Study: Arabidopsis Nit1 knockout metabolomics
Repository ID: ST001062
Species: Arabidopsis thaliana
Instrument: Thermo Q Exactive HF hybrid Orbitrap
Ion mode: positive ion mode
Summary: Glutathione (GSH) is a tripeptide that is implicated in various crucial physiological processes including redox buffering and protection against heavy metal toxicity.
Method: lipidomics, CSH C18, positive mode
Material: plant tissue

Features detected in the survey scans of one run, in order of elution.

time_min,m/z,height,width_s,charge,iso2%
10.84,835.7318,5.6e5,4,1,-
10.84,933.7896,4.6e6,7,1,20
10.87,424.7941,3.0e6,5,2,-
10.87,848.5815,1.3e6,5,1,20
10.87,990.8650,7.2e5,4,1,-
10.88,959.8051,3.8e6,4,1,24
10.89,167.0341,6.2e5,23,-,-
10.90,957.8608,6.5e5,5,1,-
10.91,411.7863,1.3e6,4,2,-
10.91,324.2173,8.1e5,53,1,-
10.92,696.6668,8.4e5,4,1,-
10.92,701.6220,6.8e5,5,-,-
10.94,131.1626,2.7e6,10,-,-
10.95,978.8648,4.1e6,4,1,59
10.95,209.0811,1.6e6,9,-,-
10.95,868.8288,1.5e6,3,-,-
10.95,191.0706,1.3e6,14,-,-
10.95,983.8209,9.2e5,4,1,66
10.95,409.3834,9.1e5,3,1,-
10.95,890.7634,6.8e5,3,1,-
10.95,1022.8917,5.8e5,3,1,-
10.95,702.6257,5.1e5,4,-,-
10.96,913.7785,3.5e6,4,1,22
10.96,613.5716,2.6e6,4,1,14
10.96,806.5345,1.7e6,5,1,-
10.96,423.3991,1.6e6,3,1,-
10.96,939.9124,1.1e6,3,1,25
10.96,383.3677,7.9e5,4,1,-
10.96,630.5981,7.6e5,3,1,-
10.96,935.8357,5.1e5,3,-,-
10.98,830.7763,2.7e6,4,1,22
10.98,403.7707,1.1e6,5,2,-
10.99,835.7310,6.5e5,3,1,-
11.02,214.1021,1.3e6,7,-,-
11.03,844.7922,1.0e6,4,1,34
11.03,392.7784,5.7e5,5,2,-
11.03,784.5499,5.6e5,5,1,-
11.04,562.5355,1.2e6,3,1,-
11.04,395.3677,9.3e5,4,1,-
11.04,327.3049,8.5e5,3,1,-
11.04,463.4303,8.1e5,3,1,-
11.05,726.7139,6.2e5,4,1,14
11.08,850.5971,1.2e6,5,1,22
11.09,780.7605,9.1e5,3,1,20
11.10,425.8020,3.6e6,5,2,-
11.10,913.7785,1.8e6,3,1,24
11.10,613.5718,7.1e5,4,1,-
11.12,141.0006,4.4e6,35,-,-
11.13,214.1021,1.3e6,10,-,-
11.14,397.3835,4.2e6,3,1,-
11.15,547.5157,8.0e5,4,-,-
11.15,1020.8760,5.0e6,10,1,32
11.15,1025.8313,1.9e6,9,1,31
11.15,681.6347,1.3e6,4,1,19
11.15,910.7914,6.1e5,7,1,-
11.15,327.3050,5.8e5,3,1,-
11.15,698.6607,5.4e5,4,1,-
11.16,904.8345,4.1e6,5,1,17
11.16,953.8101,2.5e6,4,1,27
11.16,747.6090,1.4e6,7,1,-
11.16,878.8187,6.2e5,4,1,-
11.18,935.8053,2.6e6,6,1,22
11.18,1000.8497,1.9e6,3,1,-
11.18,909.7872,9.2e5,6,-,-
11.18,870.8078,6.8e5,3,-,-
11.18,768.7606,5.1e5,3,1,-
11.19,961.8211,3.1e6,4,1,25
11.20,808.5502,3.2e6,4,1,16
11.20,404.7786,2.1e6,5,2,-
11.21,144.1749,7.8e5,175,-,-
11.26,858.8076,3.0e6,3,1,23
11.26,982.8813,1.8e6,4,1,28
11.26,884.8231,8.2e5,3,1,-
11.26,987.8369,7.8e5,3,1,-
11.26,863.7622,5.9e5,3,1,-
11.29,915.7944,4.5e6,4,1,20
11.29,722.6825,3.5e6,3,1,16
11.29,727.6377,1.9e6,3,1,14
11.29,1006.8966,1.9e6,3,1,32
11.29,613.5718,1.8e6,4,1,14
11.29,424.7941,1.2e6,5,2,-
11.29,630.5983,6.9e5,4,1,-
11.29,1032.9121,5.5e5,3,1,43
11.29,848.5810,5.4e5,4,1,-
11.30,870.8078,6.6e5,4,1,-
11.30,492.4053,6.4e5,25,1,-
11.30,409.3836,5.8e5,4,1,-
11.30,1011.8520,5.6e5,4,1,-
11.30,411.7860,5.2e5,4,2,-
11.33,846.8078,5.2e6,4,1,23
11.33,413.8019,2.3e6,4,2,-
11.33,851.7630,9.4e5,4,1,20
11.33,551.5559,8.4e5,3,1,-
11.33,826.5972,7.6e5,4,1,10
11.33,413.2668,2.7e6,19,1,-
11.33,317.1153,5.3e5,11,-,-
11.34,226.9516,8.7e5,53,-,-
11.35,323.1970,5.8e5,24,-,-
11.35,214.1021,1.6e6,16,-,-
11.37,858.8076,2.5e6,4,1,23
11.39,903.7943,2.6e6,4,1,22
11.39,863.7630,6.9e5,4,-,-
11.39,132.1385,6.7e5,74,-,-
11.39,806.5343,5.9e5,5,1,-
11.39,925.8532,5.7e5,4,1,-
11.40,403.7707,5.6e5,3,2,-
11.41,131.1626,2.9e6,21,-,-
11.41,915.7940,1.5e6,4,1,29
11.41,236.0733,1.5e6,80,-,-
11.44,784.5500,4.6e6,5,1,12
11.44,392.7785,3.6e6,5,2,-
11.44,545.5090,2.8e6,3,1,11
11.44,846.8076,2.7e6,3,1,22
11.44,851.7631,1.1e6,3,1,19
11.45,950.8735,9.5e5,3,1,30
11.45,279.1415,5.5e5,77,-,-
11.45,129.1024,5.3e5,68,-,-
11.48,214.1057,6.1e5,15,-,-
11.49,698.6611,2.4e6,4,1,21
11.49,425.8019,2.4e6,4,2,-
11.49,997.8152,1.1e6,6,1,42
11.49,1004.9062,1.1e6,5,1,24
11.49,244.2169,9.5e5,4,2,-
11.49,1003.8970,9.2e5,5,-,-
11.49,244.4676,7.3e5,4,-,-
11.49,850.5969,5.8e5,6,1,-
11.49,244.2250,5.5e5,4,-,-
11.51,958.8814,4.3e6,6,1,25
11.52,932.8656,2.2e6,7,-,-
11.53,906.8501,5.6e5,3,1,-
11.54,984.8976,1.6e6,4,1,29
11.54,933.8690,1.4e6,7,1,-
11.54,214.1018,1.2e6,3,-,-
11.54,963.8365,1.1e6,6,1,24
11.54,279.1528,9.8e5,3,-,-
11.54,989.8521,5.2e5,4,1,-
11.55,380.2800,8.3e5,74,-,-
11.55,937.8214,6.5e5,5,1,27
11.55,279.1455,6.0e5,12,-,-
11.58,130.1614,5.2e5,21,-,-
11.58,808.5501,1.4e6,4,-,-
11.59,413.2669,2.3e6,7,1,-
11.59,397.3835,1.1e6,3,1,-
11.59,404.7786,9.4e5,4,2,-
11.59,216.9230,7.7e5,54,-,-
11.59,796.7921,6.1e5,4,1,-
11.60,1059.0004,1.3e6,5,-,-
11.60,891.7939,2.3e6,3,1,22
11.60,914.8607,1.1e6,4,1,-
11.60,917.8103,8.4e5,3,1,29
11.60,853.7789,5.6e5,3,1,-
11.63,848.8232,5.3e6,3,1,21
11.63,912.8548,4.1e6,4,1,-
11.63,613.5718,1.8e6,4,1,14
11.63,1060.0042,1.2e6,4,-,-
11.63,551.5556,8.0e5,4,1,-
11.63,630.5988,7.6e5,3,1,-
11.63,809.5532,6.6e5,4,-,-
11.63,367.2678,1.2e6,99,-,-
11.64,1016.9175,4.1e6,5,1,33
11.65,214.1021,1.5e6,14,-,-
11.66,360.8258,6.7e5,5,-,-
11.66,378.1838,7.4e5,5,-,-
11.66,162.1361,6.4e5,3,-,-
11.67,159.0306,9.5e5,15,-,-
11.67,751.7078,9.0e5,5,-,-
11.67,245.2269,8.0e5,5,-,-
11.67,163.1483,6.9e5,5,-,-
11.67,131.0857,6.1e5,3,-,-
11.67,261.2579,5.5e5,4,-,-
11.68,243.2111,4.7e6,5,1,-
11.68,181.1710,3.6e6,4,2,-
11.68,135.1170,3.3e6,4,1,-
11.68,731.6598,2.7e6,7,1,-
11.68,257.2267,2.3e6,5,1,-
11.68,181.1762,2.2e6,4,2,-
11.68,219.2111,2.2e6,5,-,-
11.68,149.1328,2.1e6,5,-,-
11.68,707.6722,2.0e6,5,-,-
11.68,181.4218,1.9e6,4,-,-
11.68,233.2268,1.8e6,2,-,-
11.68,708.6736,1.6e6,4,-,-
11.68,287.2738,1.4e6,4,1,-
11.68,386.3782,1.4e6,5,1,-
11.68,217.1953,1.4e6,6,1,-
11.68,725.6253,1.4e6,4,-,-
11.68,205.1955,1.2e6,3,-,-
11.68,273.2580,1.2e6,4,1,-
11.68,181.4269,1.2e6,4,-,-
11.68,247.2425,1.2e6,5,-,-
11.68,285.2581,9.2e5,6,-,-
11.68,737.6965,8.7e5,2,1,-
11.68,145.1014,7.3e5,5,-,-
11.68,179.1797,6.6e5,3,-,-
11.68,378.1721,6.2e5,3,-,-
11.68,367.4086,9.8e5,3,-,-
11.68,299.2736,7.2e5,2,-,-
11.69,175.1484,3.2e6,4,1,-
11.69,938.8703,2.0e6,5,1,31
11.69,189.1640,1.7e6,4,-,-
11.69,229.1955,1.6e6,4,-,-
11.69,313.2893,1.4e6,4,-,-
11.69,215.1798,1.3e6,4,-,-
11.69,133.1014,1.1e6,5,-,-
11.69,301.2893,5.3e5,5,-,-
11.69,447.3477,5.0e5,11,-,-
11.69,159.1171,5.0e5,4,-,-
11.70,161.1327,4.8e6,5,-,-
11.70,147.1170,4.3e6,4,1,-
11.70,203.1797,2.0e6,5,1,-
11.70,259.2424,1.5e6,5,-,-
11.70,201.1641,8.0e5,5,-,-
11.70,193.1955,7.3e5,4,-,-
11.70,304.2071,7.0e5,4,-,-
11.70,271.2424,6.7e5,2,-,-
11.70,260.2458,5.7e5,2,-,-
11.70,745.6275,1.2e6,4,1,-
11.71,826.5969,5.7e5,3,-,-
11.72,836.8233,3.4e6,3,1,19
11.72,812.5806,1.3e6,5,1,-
11.72,912.8547,2.1e6,3,1,-
11.72,613.5722,9.6e5,3,1,-
11.72,413.8020,9.0e5,3,-,-
11.72,414.3038,7.9e5,2,-,-
11.72,406.7942,5.8e5,4,2,-
11.74,952.8861,4.0e6,4,1,28
11.74,931.8261,1.4e6,3,1,25
11.74,891.7942,9.6e5,3,1,-
11.75,957.8414,5.0e5,2,1,-
11.77,698.6614,3.4e6,4,1,15
11.77,1005.9154,1.1e6,5,1,-
11.77,244.7210,1.0e6,4,2,-
11.77,999.8306,8.2e5,4,1,-
11.77,244.9717,7.5e5,4,-,-
11.77,244.7290,5.9e5,4,-,-
11.77,1048.9824,5.6e5,3,1,-
11.80,784.5501,3.1e6,4,1,17
11.80,392.7785,2.4e6,4,2,-
11.80,545.5090,1.8e6,3,1,-
11.80,874.8391,1.4e6,3,1,24
11.80,1004.9174,7.6e5,3,-,-
11.80,636.6453,5.9e5,3,1,-
11.80,327.3052,5.1e5,4,-,-
11.80,619.6187,2.5e6,3,1,14
11.80,919.8255,2.0e6,3,1,29
11.83,960.8973,1.1e6,4,-,-
11.83,986.9133,8.0e5,6,-,-
11.83,216.9231,6.0e5,14,-,-
11.83,302.1448,1.7e6,10,1,-
11.84,908.8658,8.8e5,4,1,26
11.85,966.9019,5.4e6,3,1,26
11.85,413.2668,2.4e6,10,1,3
11.85,971.8567,8.7e5,3,1,31
11.85,961.9003,7.5e5,5,1,-
11.85,987.9165,5.9e5,7,-,-
11.86,324.2173,6.7e5,10,1,-
11.86,226.9516,6.3e5,14,-,-
11.88,214.1020,1.3e6,9,-,-
11.88,874.8387,6.5e5,3,1,-
11.89,940.8857,2.6e6,4,1,32
11.89,850.8386,1.2e6,3,1,24
11.89,1071.9601,6.5e5,3,1,-
11.89,1065.8775,5.8e5,3,1,-
11.90,1049.9038,5.2e6,3,1,34
11.90,749.6969,3.5e6,3,1,16
11.90,551.5560,1.0e6,3,1,-
11.90,840.6128,7.0e5,3,1,-
11.90,261.2323,5.7e5,3,2,-
11.91,824.8232,3.0e6,3,1,22
11.91,766.7237,1.2e6,3,1,15
11.91,613.5714,6.1e5,3,1,-
11.91,420.8099,5.9e5,3,2,-
11.93,876.8538,7.5e5,3,1,-
11.94,1127.0632,2.2e6,3,1,42
11.95,392.7784,8.9e5,4,2,-
11.96,864.8545,2.8e6,3,1,22
11.96,985.8724,2.5e6,3,1,21
11.96,784.5496,1.0e6,3,1,-
11.96,369.3522,9.2e5,5,1,-
11.96,812.5813,8.0e5,3,1,-
11.96,406.7943,5.4e5,3,2,-
11.96,395.3679,5.3e5,6,-,-
11.96,698.6612,4.7e6,3,1,18
11.96,914.8704,4.4e6,3,1,-
11.96,238.7209,9.8e5,3,2,-
11.96,890.8709,8.1e5,3,1,29
11.96,238.9716,7.4e5,2,-,-
11.96,189.1640,5.8e5,3,-,-
11.96,238.7287,5.7e5,3,-,-
11.96,1024.9798,5.6e5,2,-,-
11.96,259.2423,5.5e5,4,-,-
11.96,381.3521,5.5e5,3,-,-
11.97,619.6186,3.3e6,3,1,14
11.97,1006.9382,1.6e6,4,1,47
11.97,477.4462,7.4e5,3,1,-
11.97,149.1327,7.1e5,2,-,-
11.97,341.3208,7.0e5,3,1,-
11.97,327.3050,6.7e5,4,1,-
11.97,409.3836,6.2e5,3,-,-
11.97,191.1796,5.1e5,3,-,-
11.98,921.8410,8.8e5,4,1,33
11.98,217.1952,7.5e5,3,-,-
11.98,636.6457,7.3e5,3,1,-
11.99,214.1020,1.4e6,6,-,-
12.00,988.3068,1.1e6,2,2,-
12.00,902.8699,6.5e5,5,-,-
12.00,903.8727,6.2e5,2,-,-
12.00,447.8334,5.3e5,2,-,-
12.01,545.5092,1.3e6,3,1,-
12.01,868.6445,1.2e6,3,1,-
12.01,434.8255,1.2e6,3,2,-
12.01,988.9277,5.2e5,3,1,-
12.01,1020.9489,2.0e6,3,1,34
12.01,904.8851,1.4e6,3,1,24
12.03,749.6970,5.4e6,3,1,20
12.03,1051.9202,4.5e6,3,1,31
12.03,766.7238,2.4e6,3,1,18
12.03,1054.2982,1.2e6,2,2,-
12.03,261.7364,7.5e5,2,-,-
12.03,1073.9787,7.4e5,3,1,-
12.03,261.9871,5.4e5,2,-,-
12.04,1025.3152,1.6e6,2,2,-
12.04,968.9182,1.6e6,2,1,-
12.04,687.6820,1.1e6,3,1,-
12.05,878.8704,5.4e5,3,1,-
12.06,1091.3080,2.7e6,2,2,-
12.06,852.8537,5.7e5,2,1,-
12.06,1061.8256,8.1e5,2,2,-
12.07,397.3835,6.6e5,2,-,-
12.07,980.9384,6.2e5,3,1,-
12.08,1113.0121,1.8e6,3,1,45
12.09,1013.9038,7.9e5,2,1,42
12.09,681.6347,4.3e6,3,1,15
12.09,896.6751,2.6e6,2,1,14
12.09,448.8410,2.3e6,3,2,-
12.09,1128.3174,2.2e6,2,2,-
12.09,613.5718,1.9e6,3,1,15
12.09,1099.3343,1.4e6,2,2,-
12.09,698.6612,1.4e6,2,1,-
12.09,429.3734,1.2e6,2,1,-
12.09,947.8575,1.0e6,2,1,-
12.09,415.4306,6.5e5,2,-,-
12.10,445.3682,4.3e6,4,1,-
12.10,209.0811,2.4e6,3,-,-
12.10,636.6453,2.1e6,2,1,-
12.10,987.8883,1.9e6,2,1,-
12.10,897.8417,1.5e6,2,1,-
12.10,868.6445,1.3e6,2,1,-
12.10,434.8254,1.1e6,2,2,-
12.10,259.2424,6.4e5,2,-,-
12.10,217.1953,6.2e5,3,-,-
12.10,894.6596,5.8e5,2,-,-
12.10,716.6719,5.1e5,3,-,-
12.10,477.4467,5.0e5,2,-,-
12.11,1165.3268,4.3e6,2,-,-
12.11,1135.8430,1.1e6,2,2,-
12.11,545.5093,9.6e5,5,1,-
12.11,749.6969,3.6e6,3,1,21
12.11,766.7240,1.4e6,3,1,22
12.11,451.3578,8.5e5,2,1,-
12.11,1075.9972,5.5e5,2,-,-
12.11,1053.9353,5.4e5,2,-,-
12.12,1027.9204,1.7e6,3,1,33
12.13,932.9156,1.3e6,3,1,-
12.13,687.6814,1.3e6,2,1,-
12.13,1173.3537,1.3e6,2,2,-
12.13,989.9024,5.4e5,2,1,-
12.14,956.9171,5.2e5,3,-,-
12.14,535.4307,1.5e6,3,1,-
12.14,924.7069,7.2e5,3,1,-
12.14,930.9017,6.5e5,2,1,-
12.15,1115.0269,2.5e6,2,1,41
12.15,462.8571,6.3e5,4,2,-
12.16,996.9488,3.8e6,2,1,31
12.16,1036.9806,2.3e6,2,1,28
12.16,896.6749,1.3e6,2,1,-
12.16,543.4934,9.8e5,4,1,-
12.16,448.8411,9.8e5,2,2,-
12.16,1008.9698,9.2e5,2,-,-
12.16,339.3054,7.2e5,2,-,-
12.16,214.0804,2.0e6,61,-,-
12.16,613.5717,1.2e6,3,1,18
12.17,946.9330,1.9e6,3,1,28
12.17,214.0743,7.5e5,64,-,-
12.18,920.9173,3.3e6,2,1,25
12.18,214.1019,1.5e6,10,-,-
12.18,681.6347,1.4e6,3,-,-
12.18,619.6187,8.3e5,2,1,-
12.19,749.6973,1.2e6,2,1,20
12.19,397.3835,1.2e6,2,1,-
12.19,986.9640,2.2e6,2,1,31
12.20,687.6818,1.1e6,2,1,21
12.21,984.9494,5.3e5,3,-,-
12.22,1091.0274,1.5e6,2,1,40
12.22,1054.0142,1.6e6,2,1,-
12.22,1024.9796,1.0e6,2,1,-
12.22,1037.0017,8.6e5,2,1,-
12.22,943.7407,5.5e5,2,-,-
12.22,850.6193,5.4e5,2,-,-
12.23,1065.0118,3.3e6,2,1,35
